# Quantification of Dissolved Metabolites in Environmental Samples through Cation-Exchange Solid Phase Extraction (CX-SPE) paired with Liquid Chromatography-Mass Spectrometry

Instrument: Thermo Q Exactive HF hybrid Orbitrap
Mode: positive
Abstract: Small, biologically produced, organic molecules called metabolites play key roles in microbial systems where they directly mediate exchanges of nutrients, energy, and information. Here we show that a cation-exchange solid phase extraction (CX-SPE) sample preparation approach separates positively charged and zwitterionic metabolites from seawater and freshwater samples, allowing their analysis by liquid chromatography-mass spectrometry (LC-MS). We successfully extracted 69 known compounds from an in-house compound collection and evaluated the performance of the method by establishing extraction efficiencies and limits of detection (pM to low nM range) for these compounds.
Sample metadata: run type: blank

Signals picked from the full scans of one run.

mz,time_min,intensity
450.270,2.07,4.2e4
278.212,2.07,4.1e4
331.112,2.07,4.0e4
173.129,2.07,3.8e4
199.116,2.07,3.2e4
153.102,2.08,4.7e4
256.191,2.08,3.2e4
127.022,2.10,9.4e4
157.043,2.10,7.9e4
123.081,2.10,6.7e4
353.124,2.10,6.1e4
332.255,2.10,5.5e4
505.222,2.10,4.6e4
157.084,2.10,4.2e4
238.155,2.10,3.7e4
147.092,2.10,3.2e4
189.114,2.11,3.5e4
193.002,2.11,3.1e4
274.213,2.13,5.6e4
198.055,2.13,3.9e4
294.952,2.13,3.5e4
297.160,2.13,3.5e4
274.202,2.13,3.1e4
179.118,2.14,4.6e4
340.260,2.14,4.5e4
139.988,2.14,2.8e4
334.202,2.16,1.0e5
174.186,2.16,1.0e5
442.058,2.16,8.3e4
260.128,2.16,7.6e4
271.997,2.16,6.9e4
143.118,2.16,6.8e4
116.071,2.16,5.8e4
197.100,2.16,5.7e4
219.113,2.16,5.0e4
134.060,2.16,4.3e4
411.178,2.16,4.2e4
263.140,2.16,3.3e4
160.133,2.16,3.2e4
396.169,2.16,2.9e4
128.107,2.17,1.1e5
204.066,2.17,6.3e4
282.031,2.17,4.3e4
653.147,2.17,4.1e4
313.186,2.17,3.8e4
186.222,2.17,3.6e4
330.213,2.17,2.8e4
722.511,2.17,2.8e4
211.116,2.17,2.5e4
253.086,2.17,2.3e4
200.107,2.19,7.4e4
163.087,2.19,6.2e4
122.060,2.19,5.4e4
312.276,2.19,3.7e4
161.071,2.20,6.7e4
239.016,2.20,6.3e4
382.259,2.20,6.2e4
133.076,2.20,5.7e4
138.066,2.20,5.4e4
222.076,2.22,1.0e5
181.026,2.22,7.8e4
129.102,2.22,7.4e4
225.160,2.22,6.5e4
216.066,2.22,5.5e4
284.197,2.22,5.5e4
151.033,2.22,4.0e4
137.071,2.24,1.0e5
178.086,2.24,8.7e4
252.123,2.24,7.5e4
230.140,2.24,7.4e4
316.197,2.24,6.9e4
238.144,2.24,6.7e4
155.107,2.24,6.7e4
254.139,2.24,5.2e4
150.055,2.24,4.9e4
167.082,2.24,4.7e4
283.166,2.24,4.5e4
154.098,2.24,4.4e4
277.107,2.24,3.7e4
358.163,2.24,3.3e4
207.124,2.24,3.3e4
109.065,2.24,3.1e4
98.061,2.25,1.1e5
103.087,2.25,1.1e5
123.056,2.25,1.1e5
201.066,2.25,9.4e4
182.118,2.25,9.4e4
238.108,2.25,9.3e4
207.066,2.25,8.8e4
195.113,2.25,8.6e4
222.113,2.25,8.6e4
245.198,2.25,8.6e4
161.060,2.25,8.5e4
171.055,2.25,8.3e4
181.097,2.25,7.4e4
169.086,2.25,7.1e4
205.086,2.25,6.5e4
209.129,2.25,6.5e4
148.087,2.25,6.4e4
242.176,2.25,6.2e4
278.139,2.25,6.2e4
334.223,2.25,5.7e4
237.124,2.25,5.7e4
97.065,2.25,5.2e4
184.097,2.25,5.1e4
105.070,2.25,5.0e4
167.118,2.25,4.5e4
213.066,2.25,4.2e4
211.108,2.25,3.9e4
84.081,2.25,3.6e4
240.160,2.25,3.2e4
142.086,2.27,1.1e5
214.144,2.27,1.1e5
200.128,2.27,1.1e5
134.071,2.27,1.1e5
82.066,2.27,1.0e5
344.244,2.27,1.0e5
176.071,2.27,1.0e5
246.170,2.27,1.0e5
189.066,2.27,1.0e5
202.144,2.27,1.0e5
240.123,2.27,9.9e4
182.081,2.27,9.9e4
235.118,2.27,9.7e4
172.097,2.27,9.6e4
228.160,2.27,9.3e4
287.233,2.27,9.0e4
226.144,2.27,9.0e4
223.108,2.27,9.0e4
187.050,2.27,8.9e4
186.092,2.27,8.7e4
141.102,2.27,8.6e4
216.124,2.27,8.5e4
385.220,2.27,8.0e4
169.097,2.27,7.6e4
205.097,2.27,7.4e4
232.155,2.27,7.2e4
225.123,2.27,7.2e4
164.071,2.27,6.9e4
121.029,2.27,6.7e4
249.124,2.27,6.6e4
226.108,2.27,6.6e4
264.123,2.27,6.6e4
247.167,2.27,6.4e4
106.066,2.27,6.2e4
276.123,2.27,6.2e4
236.092,2.27,6.1e4
266.139,2.27,6.1e4
242.139,2.27,5.7e4
183.113,2.27,5.6e4
128.071,2.27,5.6e4
262.107,2.27,5.4e4
244.101,2.27,5.4e4
250.108,2.27,5.4e4
170.081,2.27,5.3e4
256.155,2.27,5.3e4
281.150,2.27,5.3e4
244.155,2.27,4.9e4
197.071,2.27,4.8e4
248.092,2.27,4.6e4
179.082,2.27,4.6e4
406.189,2.27,4.5e4
175.087,2.27,4.3e4
235.108,2.27,4.3e4
202.108,2.27,4.3e4
111.081,2.27,4.2e4
185.129,2.27,4.0e4
207.113,2.27,3.6e4
149.071,2.27,3.6e4
251.139,2.27,3.3e4
163.098,2.28,9.7e4
142.098,2.28,8.5e4
214.127,2.28,7.2e4
101.080,2.28,7.0e4
157.097,2.28,6.1e4
294.134,2.28,6.1e4
359.243,2.28,6.0e4
170.072,2.28,5.5e4
298.186,2.28,5.3e4
227.139,2.28,5.0e4
144.077,2.28,4.4e4
155.082,2.28,4.0e4
135.081,2.28,3.8e4
192.096,2.30,8.3e4
394.190,2.30,8.2e4
198.124,2.30,8.0e4
315.192,2.30,6.7e4
149.082,2.30,4.9e4
168.113,2.30,4.0e4
143.118,2.30,3.3e4
233.186,2.31,7.9e4
272.144,2.31,7.1e4
280.121,2.31,4.6e4
245.113,2.31,3.6e4
131.163,2.31,3.0e4
410.184,2.31,2.9e4
336.148,2.33,9.7e4
505.222,2.33,7.2e4
438.180,2.34,4.1e4
261.160,2.34,2.8e4
105.074,2.34,2.2e4
215.103,2.36,2.7e4
346.010,2.36,2.2e4
96.058,2.38,3.5e4
439.211,2.38,2.2e4
550.710,2.39,4.5e4
579.689,2.39,2.8e4
227.318,2.39,2.5e4
141.114,2.39,2.4e4
126.075,2.39,2.1e4
115.095,2.39,1.9e4
578.275,2.41,8.1e4
445.667,2.41,4.6e4
467.147,2.41,3.7e4
198.186,2.41,2.5e4
452.322,2.41,2.4e4
167.093,2.41,2.2e4
149.118,2.41,2.0e4
339.621,2.42,1.1e5
258.170,2.42,1.0e5
461.139,2.42,6.2e4
216.095,2.42,2.5e4
153.077,2.42,2.1e4
421.201,2.44,8.5e4
503.125,2.44,6.6e4
657.256,2.44,3.2e4
110.080,2.44,2.5e4
680.481,2.44,2.4e4
95.050,2.44,2.1e4
475.144,2.44,2.1e4
224.100,2.44,1.9e4
123.081,2.45,2.6e4
251.223,2.45,2.2e4
407.051,2.47,2.8e4
102.055,2.47,2.0e4
139.098,2.47,2.0e4
148.097,2.47,1.9e4
294.033,2.51,4.1e4
211.294,2.51,2.9e4
115.123,2.51,2.0e4
156.077,2.53,3.8e4
212.901,2.53,2.6e4
524.217,2.53,2.2e4
283.166,2.53,1.8e4
166.975,2.55,7.5e4
339.265,2.55,2.3e4
227.314,2.55,2.0e4
505.121,2.56,2.9e4
297.181,2.56,2.6e4
185.129,2.56,2.2e4
256.059,2.58,5.4e4
134.097,2.58,2.8e4
536.166,2.58,2.5e4
108.045,2.58,2.4e4
162.055,2.58,2.2e4
207.124,2.58,1.9e4
310.046,2.59,9.1e4
282.030,2.59,6.4e4
96.056,2.59,6.3e4
112.062,2.59,5.3e4
106.066,2.59,3.2e4
398.126,2.59,3.1e4
73.066,2.59,2.9e4
97.051,2.59,2.6e4
151.033,2.59,1.7e4
119.086,2.59,1.5e4
420.121,2.61,9.6e4
135.067,2.61,2.2e4
61.062,2.61,1.9e4
220.170,2.61,1.9e4
84.064,2.62,8.8e4
158.081,2.62,3.8e4
144.081,2.62,3.2e4
512.504,2.62,2.7e4
475.143,2.62,2.6e4
540.535,2.62,2.4e4
226.122,2.62,2.4e4
226.054,2.62,2.2e4
149.060,2.62,2.2e4
73.085,2.62,2.0e4
167.155,2.62,1.6e4
61.068,2.62,1.6e4
474.145,2.64,3.9e4
251.055,2.64,2.9e4
297.050,2.64,2.7e4
188.128,2.64,2.3e4
452.322,2.64,2.3e4
256.264,2.64,1.9e4
214.050,2.65,2.6e4
484.058,2.65,2.3e4
175.050,2.65,2.1e4
273.147,2.65,1.9e4
85.040,2.65,1.8e4
253.191,2.67,4.9e4
222.076,2.67,2.2e4
181.109,2.67,1.6e4
504.124,2.69,1.9e4
243.134,2.69,1.8e4
111.081,2.70,2.1e4
161.096,2.72,2.9e4
108.056,2.72,2.2e4
406.204,2.72,2.1e4
105.045,2.73,1.1e5
229.199,2.73,2.3e4
209.129,2.73,1.8e4
255.207,2.75,1.8e4
202.108,2.75,1.5e4
61.062,2.76,2.5e4
114.067,2.78,2.7e4
217.107,2.78,2.2e4
137.082,2.78,2.0e4
245.079,2.78,2.0e4
151.033,2.78,1.7e4
124.112,2.78,1.7e4
182.118,2.78,1.7e4
141.139,2.78,1.6e4
101.108,2.80,5.0e4
141.114,2.80,1.9e4
135.056,2.80,1.8e4
220.133,2.81,2.8e4
354.337,2.81,2.3e4
308.197,2.81,2.0e4
355.103,2.83,2.7e4
101.080,2.83,2.1e4
183.102,2.84,2.4e4
181.034,2.86,3.8e4
150.055,2.86,2.3e4
406.057,2.86,1.9e4
678.998,2.87,8.6e4
372.961,2.87,6.0e4
416.021,2.87,5.4e4
103.956,2.87,3.2e4
519.947,2.87,2.4e4
191.018,2.87,2.2e4
179.035,2.89,9.6e4
149.014,2.89,6.2e4
399.972,2.89,5.6e4
500.922,2.89,5.6e4
189.020,2.89,5.6e4
429.279,2.89,5.2e4
502.921,2.89,4.8e4
398.994,2.89,4.4e4
466.991,2.89,4.0e4
237.912,2.89,3.9e4
464.993,2.89,3.6e4
443.032,2.89,3.6e4
185.945,2.89,3.2e4
384.979,2.89,3.1e4
680.995,2.89,3.0e4
254.938,2.89,2.8e4
357.968,2.89,2.7e4
151.012,2.89,2.7e4
418.019,2.89,2.4e4
114.055,2.89,2.2e4
227.309,2.89,2.1e4
240.233,2.89,2.0e4
220.170,2.89,1.7e4
179.126,2.89,1.7e4
258.087,2.91,6.4e4
232.062,2.91,2.6e4
400.992,2.91,2.1e4
152.118,2.91,2.0e4
294.134,2.91,1.9e4
268.155,2.92,2.2e4
89.080,2.92,1.9e4
366.211,2.92,1.8e4
399.347,2.94,3.1e4
93.035,2.94,2.7e4
353.207,2.95,4.0e4
209.102,2.95,3.4e4
254.160,2.95,3.0e4
216.096,2.95,2.4e4
536.166,2.95,2.2e4
162.103,2.97,3.2e4
146.071,2.97,3.1e4
288.144,2.97,2.1e4
240.123,2.97,1.5e4
193.002,2.98,3.5e4
195.088,2.98,2.6e4
318.301,2.98,2.1e4
168.066,2.98,1.5e4
167.082,3.00,2.3e4
355.103,3.00,2.2e4
316.321,3.00,2.2e4
209.129,3.00,2.0e4
189.066,3.00,1.9e4
315.218,3.00,1.9e4
251.223,3.00,1.9e4
121.076,3.00,1.9e4
226.054,3.00,1.5e4
158.097,3.01,2.7e4
88.022,3.01,2.0e4
168.096,3.03,4.3e4
183.113,3.03,2.6e4
209.013,3.03,2.4e4
663.454,3.03,2.2e4
340.123,3.03,2.2e4
436.343,3.03,2.1e4
406.057,3.03,2.1e4
550.710,3.03,1.9e4
